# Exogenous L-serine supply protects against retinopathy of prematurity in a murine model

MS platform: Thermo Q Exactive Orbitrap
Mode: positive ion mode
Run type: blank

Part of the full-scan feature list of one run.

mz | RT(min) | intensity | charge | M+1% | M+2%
229.2350 | 1.07 | 5.5e3 | - | - | -
125.0902 | 1.12 | 1.8e4 | - | - | -
152.1067 | 1.12 | 5.7e3 | - | - | -
147.0549 | 1.14 | 1.1e4 | - | - | -
225.1954 | 1.14 | 6.5e3 | - | - | -
350.0760 | 1.16 | 5.7e3 | - | - | -
304.1747 | 1.16 | 5.7e3 | - | - | -
144.0765 | 1.18 | 4.0e4 | - | - | -
99.0669 | 1.18 | 3.9e4 | - | - | -
163.0973 | 1.18 | 3.7e4 | - | - | -
153.0767 | 1.18 | 3.7e4 | - | - | -
139.0976 | 1.18 | 3.6e4 | - | - | -
142.0973 | 1.18 | 3.4e4 | - | - | -
145.0969 | 1.18 | 3.3e4 | - | - | -
142.0609 | 1.18 | 3.3e4 | - | - | -
193.1078 | 1.18 | 3.2e4 | - | - | -
169.1079 | 1.18 | 3.1e4 | - | - | -
181.1079 | 1.18 | 3.0e4 | - | - | -
165.0767 | 1.18 | 3.0e4 | - | - | -
72.0450 | 1.18 | 2.9e4 | - | - | -
158.0919 | 1.18 | 2.8e4 | - | - | -
138.1024 | 1.18 | 2.8e4 | - | - | -
100.0396 | 1.18 | 2.8e4 | - | - | -
126.1025 | 1.18 | 2.8e4 | - | - | -
183.0872 | 1.18 | 2.5e4 | - | - | -
141.0656 | 1.18 | 2.5e4 | - | - | -
164.0928 | 1.18 | 2.5e4 | - | - | -
130.0973 | 1.18 | 2.5e4 | - | - | -
127.0613 | 1.18 | 2.4e4 | - | - | -
99.0920 | 1.18 | 2.4e4 | - | - | -
150.1022 | 1.18 | 2.3e4 | - | - | -
127.0501 | 1.18 | 2.2e4 | - | - | -
143.0814 | 1.18 | 2.1e4 | - | - | -
86.0718 | 1.18 | 2.1e4 | - | - | -
118.0611 | 1.18 | 2.1e4 | - | - | -
100.0872 | 1.18 | 2.0e4 | - | - | -
194.1031 | 1.18 | 2.0e4 | - | - | -
197.1026 | 1.18 | 1.9e4 | - | - | -
184.1076 | 1.18 | 1.9e4 | - | - | -
114.0551 | 1.18 | 1.9e4 | - | - | -
180.0874 | 1.18 | 1.8e4 | - | - | -
129.1021 | 1.18 | 1.7e4 | - | - | -
69.0453 | 1.18 | 1.7e4 | - | - | -
71.0610 | 1.18 | 1.6e4 | - | - | -
181.0714 | 1.18 | 1.6e4 | - | - | -
105.0661 | 1.18 | 1.5e4 | - | - | -
202.1081 | 1.18 | 1.5e4 | - | - | -
145.0604 | 1.18 | 1.0e4 | - | - | -
132.0653 | 1.18 | 8.7e3 | - | - | -
125.1073 | 1.18 | 7.2e3 | - | - | -
130.0610 | 1.20 | 4.5e4 | - | - | -
169.0716 | 1.20 | 2.3e4 | - | - | -
132.0766 | 1.20 | 2.0e4 | - | - | -
154.0607 | 1.20 | 1.5e4 | - | - | -
174.0868 | 1.20 | 1.4e4 | - | - | -
119.0815 | 1.20 | 1.4e4 | - | - | -
206.1032 | 1.20 | 1.2e4 | - | - | -
199.0819 | 1.20 | 1.2e4 | - | - | -
152.0927 | 1.20 | 1.1e4 | - | - | -
168.0875 | 1.20 | 1.0e4 | - | - | -
116.0455 | 1.20 | 8.9e3 | - | - | -
199.9847 | 1.20 | 8.8e3 | - | - | -
212.1638 | 1.20 | 7.8e3 | - | - | -
221.8000 | 1.20 | 6.8e3 | - | - | -
399.3459 | 1.20 | 6.4e3 | - | - | -
679.5978 | 1.20 | 6.3e3 | - | - | -
161.0916 | 1.20 | 6.1e3 | - | - | -
203.0921 | 1.20 | 6.0e3 | - | - | -
274.9309 | 1.20 | 5.6e3 | - | - | -
144.9510 | 1.22 | 3.4e4 | - | - | -
145.0142 | 1.22 | 3.1e4 | - | - | -
146.9484 | 1.22 | 1.6e4 | - | - | -
751.5640 | 1.22 | 5.8e3 | - | - | -
420.9515 | 1.25 | 8.3e3 | - | - | -
236.9093 | 1.25 | 6.2e3 | - | - | -
213.0975 | 1.27 | 1.3e4 | - | - | -
160.0713 | 1.27 | 1.2e4 | - | - | -
196.8838 | 1.27 | 8.0e3 | - | - | -
103.0505 | 1.29 | 4.5e4 | - | - | -
91.0506 | 1.29 | 4.2e4 | - | - | -
129.0657 | 1.29 | 3.8e4 | - | - | -
89.0350 | 1.29 | 3.5e4 | - | - | -
115.0503 | 1.29 | 2.6e4 | - | - | -
195.0871 | 1.29 | 2.5e4 | - | - | -
172.0712 | 1.29 | 2.4e4 | - | - | -
171.0872 | 1.29 | 2.4e4 | - | - | -
146.0920 | 1.29 | 2.2e4 | - | - | -
185.1027 | 1.29 | 2.0e4 | - | - | -
182.0919 | 1.29 | 1.9e4 | - | - | -
102.0552 | 1.29 | 1.9e4 | - | - | -
157.0716 | 1.29 | 1.8e4 | - | - | -
133.0608 | 1.29 | 1.7e4 | - | - | -
128.0454 | 1.29 | 1.5e4 | - | - | -
102.0746 | 1.29 | 1.2e4 | - | - | -
113.0347 | 1.29 | 9.4e3 | - | - | -
157.0967 | 1.29 | 8.2e3 | - | - | -
194.0918 | 1.29 | 6.7e3 | - | - | -
125.0960 | 1.29 | 6.3e3 | - | - | -
84.6852 | 1.31 | 6.2e3 | - | - | -
101.0349 | 1.33 | 2.4e4 | - | - | -
189.0016 | 1.33 | 6.3e3 | - | - | -
137.0456 | 1.38 | 6.7e3 | - | - | -
136.0504 | 1.38 | 6.6e3 | - | - | -
292.0740 | 1.38 | 5.9e3 | - | - | -
345.0967 | 1.38 | 5.6e3 | - | - | -
214.2523 | 1.40 | 7.6e3 | - | - | -
109.0650 | 1.40 | 6.4e3 | - | - | -
144.9499 | 1.42 | 4.0e4 | - | - | -
146.9473 | 1.42 | 1.8e4 | - | - | -
177.1269 | 1.42 | 7.6e3 | - | - | -
89.0350 | 1.44 | 4.1e4 | - | - | -
238.9138 | 1.44 | 7.2e3 | - | - | -
145.0143 | 1.47 | 2.8e4 | - | - | -
74.1088 | 1.47 | 8.2e3 | - | - | -
207.1585 | 1.47 | 6.5e3 | - | - | -
140.0105 | 1.47 | 5.6e3 | - | - | -
240.0002 | 1.51 | 1.1e4 | - | - | -
136.0755 | 1.51 | 6.9e3 | - | - | -
135.1014 | 1.51 | 5.9e3 | - | - | -
191.0539 | 1.54 | 1.4e4 | - | - | -
111.0806 | 1.54 | 8.1e3 | - | - | -
124.0757 | 1.56 | 7.9e3 | - | - | -
280.2627 | 1.56 | 6.2e3 | - | - | -
311.2613 | 1.56 | 6.1e3 | - | - | -
88.4601 | 1.56 | 5.8e3 | - | - | -
120.0476 | 1.58 | 1.4e4 | - | - | -
263.0808 | 1.58 | 6.2e3 | - | - | -
139.0751 | 1.58 | 6.1e3 | - | - | -
310.1306 | 1.60 | 8.8e3 | - | - | -
680.4794 | 1.60 | 6.9e3 | - | - | -
78.3589 | 1.60 | 6.7e3 | - | - | -
121.0315 | 1.60 | 6.5e3 | - | - | -
679.5969 | 1.60 | 6.4e3 | - | - | -
200.0579 | 1.60 | 5.6e3 | - | - | -
348.2452 | 1.60 | 5.5e3 | - | - | -
149.0131 | 1.63 | 1.9e4 | - | - | -
230.1394 | 1.63 | 1.3e4 | - | - | -
69.0341 | 1.63 | 8.9e3 | - | - | -
343.9176 | 1.63 | 6.6e3 | - | - | -
473.3197 | 1.63 | 6.4e3 | - | - | -
108.0810 | 1.63 | 6.4e3 | - | - | -
225.1260 | 1.63 | 5.9e3 | - | - | -
369.3505 | 1.63 | 5.5e3 | - | - | -
415.2104 | 1.65 | 6.7e3 | - | - | -
139.1227 | 1.67 | 9.9e3 | - | - | -
292.0699 | 1.67 | 7.3e3 | - | - | -
228.1952 | 1.67 | 6.7e3 | - | - | -
339.2885 | 1.67 | 6.6e3 | - | - | -
183.1011 | 1.67 | 6.4e3 | - | - | -
237.1689 | 1.67 | 5.7e3 | - | - | -
122.0595 | 1.67 | 5.5e3 | - | - | -
74.0856 | 1.69 | 1.0e4 | - | - | -
292.1202 | 1.69 | 9.5e3 | - | - | -
240.9974 | 1.69 | 6.0e3 | - | - | -
259.1896 | 1.69 | 5.7e3 | - | - | -
74.1088 | 1.71 | 1.0e4 | - | - | -
664.4569 | 1.71 | 6.5e3 | - | - | -
229.2349 | 1.71 | 6.1e3 | - | - | -
207.1585 | 1.71 | 5.9e3 | - | - | -
152.1066 | 1.74 | 6.6e3 | - | - | -
195.1374 | 1.74 | 6.0e3 | - | - | -
105.0701 | 1.74 | 5.9e3 | - | - | -
159.1568 | 1.74 | 5.7e3 | - | - | -
395.9189 | 1.74 | 5.6e3 | - | - | -
84.6849 | 1.76 | 7.1e3 | - | - | -
174.1596 | 1.78 | 8.2e3 | - | - | -
78.3593 | 1.78 | 6.9e3 | - | - | -
311.2569 | 1.78 | 5.8e3 | - | - | -
359.0246 | 1.78 | 5.6e3 | - | - | -
390.9632 | 1.78 | 5.5e3 | - | - | -
76.0399 | 1.80 | 6.9e3 | - | - | -
129.0545 | 1.82 | 6.1e3 | - | - | -
356.2900 | 1.85 | 1.4e4 | - | - | -
170.1535 | 1.85 | 8.4e3 | - | - | -
323.0007 | 1.85 | 8.2e3 | - | - | -
638.5706 | 1.85 | 6.6e3 | - | - | -
242.2835 | 1.85 | 6.2e3 | - | - | -
352.9082 | 1.85 | 5.6e3 | - | - | -
145.0142 | 1.87 | 3.3e4 | - | - | -
131.0814 | 1.87 | 2.8e4 | - | - | -
179.0923 | 1.87 | 2.7e4 | - | - | -
197.1026 | 1.87 | 1.5e4 | - | - | -
147.0129 | 1.87 | 1.4e4 | - | - | -
751.5647 | 1.87 | 6.8e3 | - | - | -
279.2310 | 1.87 | 5.9e3 | - | - | -
102.0746 | 1.87 | 5.7e3 | - | - | -
177.1269 | 1.89 | 6.7e3 | - | - | -
350.0776 | 1.89 | 6.3e3 | - | - | -
135.1013 | 1.89 | 6.2e3 | - | - | -
195.1568 | 1.89 | 5.6e3 | - | - | -
221.8077 | 1.89 | 5.6e3 | - | - | -
368.4240 | 1.91 | 6.1e3 | - | - | -
165.0767 | 1.98 | 4.4e4 | - | - | -
115.0867 | 1.98 | 4.2e4 | - | - | -
181.1078 | 1.98 | 4.2e4 | - | - | -
138.1024 | 1.98 | 4.2e4 | - | - | -
126.1025 | 1.98 | 4.0e4 | - | - | -
124.0505 | 1.98 | 3.8e4 | - | - | -
134.0712 | 1.98 | 3.8e4 | - | - | -
168.1127 | 1.98 | 3.6e4 | - | - | -
